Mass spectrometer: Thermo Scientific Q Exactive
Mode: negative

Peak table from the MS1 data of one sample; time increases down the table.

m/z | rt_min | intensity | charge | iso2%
180.038 | 6.12 | 7.9e4 | - | -
140.985 | 6.12 | 7.1e4 | - | -
627.976 | 6.12 | 6.9e4 | - | -
762.960 | 6.12 | 5.8e4 | - | -
479.286 | 6.12 | 5.7e4 | - | -
435.260 | 6.12 | 5.4e4 | - | -
217.108 | 6.12 | 5.2e4 | - | -
389.218 | 6.12 | 5.1e4 | - | -
92.034 | 6.12 | 4.8e4 | - | -
177.092 | 6.12 | 4.8e4 | - | -
225.994 | 6.13 | 3.2e5 | - | -
265.075 | 6.13 | 2.3e5 | - | -
141.966 | 6.13 | 2.3e5 | - | -
246.981 | 6.13 | 2.0e5 | - | -
246.042 | 6.13 | 1.2e5 | - | -
419.229 | 6.13 | 1.1e5 | - | -
120.017 | 6.13 | 1.1e5 | - | -
72.009 | 6.13 | 1.0e5 | - | -
137.061 | 6.13 | 8.7e4 | - | -
361.187 | 6.13 | 8.2e4 | - | -
319.176 | 6.13 | 7.6e4 | - | -
477.270 | 6.13 | 7.0e4 | - | -
321.192 | 6.13 | 6.3e4 | - | -
598.954 | 6.13 | 5.6e4 | - | -
343.176 | 6.13 | 5.2e4 | - | -
680.957 | 6.13 | 4.7e4 | - | -
303.181 | 6.13 | 4.5e4 | - | -
113.061 | 6.14 | 3.4e5 | - | -
101.024 | 6.14 | 2.7e5 | - | -
97.066 | 6.14 | 2.1e5 | - | -
379.198 | 6.14 | 2.1e5 | 1 | -
417.322 | 6.14 | 1.9e5 | - | -
363.203 | 6.14 | 1.7e5 | 1 | -
309.068 | 6.14 | 1.6e5 | - | -
437.239 | 6.14 | 1.5e5 | - | -
163.024 | 6.14 | 1.3e5 | - | -
259.091 | 6.14 | 1.3e5 | - | -
421.244 | 6.14 | 1.2e5 | - | -
321.155 | 6.14 | 1.2e5 | - | -
391.071 | 6.14 | 1.0e5 | - | -
277.129 | 6.14 | 9.4e4 | - | -
377.218 | 6.14 | 8.7e4 | - | -
299.150 | 6.14 | 8.1e4 | - | -
111.045 | 6.14 | 8.1e4 | - | -
453.234 | 6.14 | 8.0e4 | - | -
475.254 | 6.14 | 7.9e4 | - | -
347.171 | 6.14 | 7.5e4 | - | -
99.047 | 6.14 | 7.3e4 | - | -
461.276 | 6.14 | 7.3e4 | - | -
373.187 | 6.14 | 7.1e4 | - | -
345.192 | 6.14 | 7.1e4 | - | -
273.134 | 6.14 | 6.6e4 | - | -
335.171 | 6.14 | 6.6e4 | - | -
473.074 | 6.14 | 6.6e4 | - | -
535.291 | 6.14 | 6.1e4 | - | -
150.056 | 6.14 | 6.0e4 | - | -
433.244 | 6.14 | 5.9e4 | - | -
403.197 | 6.14 | 5.6e4 | - | -
435.223 | 6.14 | 5.5e4 | - | -
195.103 | 6.14 | 5.4e4 | - | -
535.312 | 6.14 | 5.2e4 | - | -
459.260 | 6.14 | 5.1e4 | - | -
153.092 | 6.14 | 5.1e4 | - | -
261.134 | 6.14 | 5.0e4 | - | -
125.061 | 6.14 | 4.9e4 | - | -
194.988 | 6.14 | 4.8e4 | - | -
140.799 | 6.14 | 4.7e4 | - | -
141.286 | 6.14 | 4.7e4 | - | -
257.139 | 6.14 | 4.6e4 | - | -
157.012 | 6.14 | 4.6e4 | - | -
315.145 | 6.14 | 4.6e4 | - | -
377.182 | 6.14 | 4.5e4 | - | -
491.286 | 6.14 | 4.5e4 | - | -
409.208 | 6.14 | 4.2e4 | - | -
465.234 | 6.14 | 3.8e4 | - | -
155.071 | 6.15 | 3.5e5 | - | -
164.039 | 6.15 | 2.3e5 | - | -
99.045 | 6.15 | 1.7e5 | - | -
333.156 | 6.15 | 1.5e5 | - | -
305.160 | 6.15 | 1.4e5 | - | -
317.160 | 6.15 | 1.4e5 | - | -
259.119 | 6.15 | 1.2e5 | - | -
391.197 | 6.15 | 1.1e5 | - | -
168.066 | 6.15 | 9.9e4 | - | -
215.065 | 6.15 | 9.5e4 | - | -
297.153 | 6.15 | 9.2e4 | - | -
495.281 | 6.15 | 9.1e4 | - | -
95.050 | 6.15 | 8.6e4 | - | -
165.028 | 6.15 | 7.5e4 | - | -
241.108 | 6.15 | 7.4e4 | - | -
393.213 | 6.15 | 7.3e4 | - | -
275.150 | 6.15 | 7.0e4 | - | -
405.213 | 6.15 | 6.7e4 | - | -
301.166 | 6.15 | 6.6e4 | - | -
451.255 | 6.15 | 5.9e4 | - | -
269.212 | 6.15 | 5.6e4 | - | -
395.192 | 6.15 | 5.4e4 | - | -
551.307 | 6.15 | 5.2e4 | - | -
333.192 | 6.15 | 4.7e4 | - | -
345.156 | 6.15 | 4.6e4 | - | -
403.264 | 6.15 | 4.5e4 | - | -
327.181 | 6.15 | 4.3e4 | - | -
349.187 | 6.15 | 4.2e4 | - | -
337.187 | 6.15 | 4.0e4 | - | -
379.234 | 6.15 | 3.7e4 | - | -
73.029 | 6.16 | 2.4e5 | - | -
311.169 | 6.16 | 1.8e5 | - | -
193.065 | 6.16 | 9.8e4 | - | -
291.145 | 6.16 | 6.3e4 | - | -
244.130 | 6.16 | 6.1e4 | - | -
129.976 | 6.16 | 5.7e4 | - | -
146.025 | 6.16 | 5.2e4 | - | -
249.016 | 6.16 | 5.2e4 | - | -
114.020 | 6.16 | 4.6e4 | - | -
108.046 | 6.16 | 4.1e4 | - | -
303.145 | 6.16 | 3.5e4 | - | -
142.051 | 6.16 | 3.1e4 | - | -
279.092 | 6.17 | 2.7e5 | - | -
105.955 | 6.17 | 2.7e5 | - | -
325.184 | 6.17 | 1.2e5 | - | -
357.192 | 6.17 | 5.8e4 | - | -
331.176 | 6.17 | 5.4e4 | - | -
163.063 | 6.17 | 5.1e4 | - | -
151.051 | 6.17 | 4.1e4 | - | -
415.234 | 6.17 | 3.9e4 | - | -
158.910 | 6.18 | 7.0e4 | - | -
116.044 | 6.18 | 6.7e4 | - | -
182.955 | 6.18 | 4.6e4 | - | -
316.979 | 6.18 | 3.9e4 | - | -
110.036 | 6.18 | 3.8e4 | - | -
178.973 | 6.18 | 3.8e4 | - | -
173.118 | 6.18 | 3.8e4 | - | -
141.092 | 6.18 | 3.3e4 | - | -
215.051 | 6.19 | 1.0e5 | - | -
224.166 | 6.19 | 8.2e4 | - | -
163.040 | 6.19 | 4.5e4 | - | -
204.968 | 6.19 | 3.5e4 | - | -
159.002 | 6.20 | 2.8e5 | - | -
168.002 | 6.20 | 8.1e4 | - | -
450.980 | 6.20 | 5.6e4 | - | -
97.029 | 6.20 | 4.3e4 | - | -
139.020 | 6.20 | 4.2e4 | - | -
119.947 | 6.20 | 3.8e4 | - | -
148.906 | 6.21 | 1.9e5 | - | -
156.912 | 6.21 | 1.6e5 | - | -
112.923 | 6.21 | 6.0e4 | - | -
532.983 | 6.21 | 4.5e4 | - | -
150.948 | 6.21 | 3.4e4 | - | -
250.145 | 6.21 | 3.3e4 | - | -
98.949 | 6.21 | 3.3e4 | - | -
368.977 | 6.22 | 9.3e4 | - | -
148.970 | 6.22 | 8.6e4 | - | -
103.025 | 6.22 | 6.8e4 | - | -
131.091 | 6.22 | 4.8e4 | - | -
418.325 | 6.22 | 4.2e4 | - | -
83.001 | 6.22 | 3.9e4 | - | -
165.939 | 6.22 | 3.1e4 | - | -
165.038 | 6.23 | 3.3e5 | - | -
158.989 | 6.23 | 1.5e5 | - | -
164.042 | 6.23 | 1.4e5 | - | -
157.994 | 6.23 | 8.1e4 | - | -
163.941 | 6.23 | 6.5e4 | - | -
162.940 | 6.23 | 4.6e4 | - | -
434.948 | 6.23 | 3.7e4 | - | -
119.976 | 6.24 | 1.3e5 | - | -
94.972 | 6.24 | 5.7e4 | - | -
147.963 | 6.24 | 5.2e4 | - | -
516.951 | 6.24 | 3.2e4 | - | -
101.981 | 6.25 | 9.8e4 | - | -
141.967 | 6.25 | 5.7e4 | - | -
222.914 | 6.25 | 5.4e4 | - | -
196.073 | 6.25 | 4.5e4 | - | -
82.003 | 6.25 | 3.7e4 | - | -
158.939 | 6.26 | 2.8e5 | - | -
145.005 | 6.26 | 7.0e4 | - | -
161.885 | 6.26 | 6.7e4 | - | -
122.025 | 6.26 | 5.6e4 | - | -
165.050 | 6.26 | 3.1e4 | - | -
128.045 | 6.27 | 7.9e4 | - | -
87.020 | 6.27 | 5.6e4 | - | -
303.233 | 6.27 | 3.4e4 | - | -
159.887 | 6.28 | 1.7e5 | - | -
124.984 | 6.28 | 1.6e5 | - | -
253.086 | 6.28 | 1.3e5 | - | -
125.854 | 6.28 | 6.4e4 | - | -
161.936 | 6.28 | 6.2e4 | - | -
142.925 | 6.28 | 4.0e4 | - | -
123.858 | 6.29 | 8.7e4 | - | -
117.929 | 6.29 | 5.8e4 | - | -
161.884 | 6.29 | 4.3e4 | - | -
124.052 | 6.29 | 4.2e4 | - | -
139.015 | 6.29 | 3.3e4 | - | -
88.004 | 6.30 | 2.4e5 | - | -
164.984 | 6.30 | 5.4e4 | - | -
235.974 | 6.30 | 4.6e4 | - | -
275.150 | 6.30 | 3.1e4 | - | -
320.092 | 6.31 | 6.7e4 | - | -
142.075 | 6.31 | 6.2e4 | - | -
132.930 | 6.31 | 4.5e4 | - | -
159.939 | 6.31 | 1.6e5 | - | -
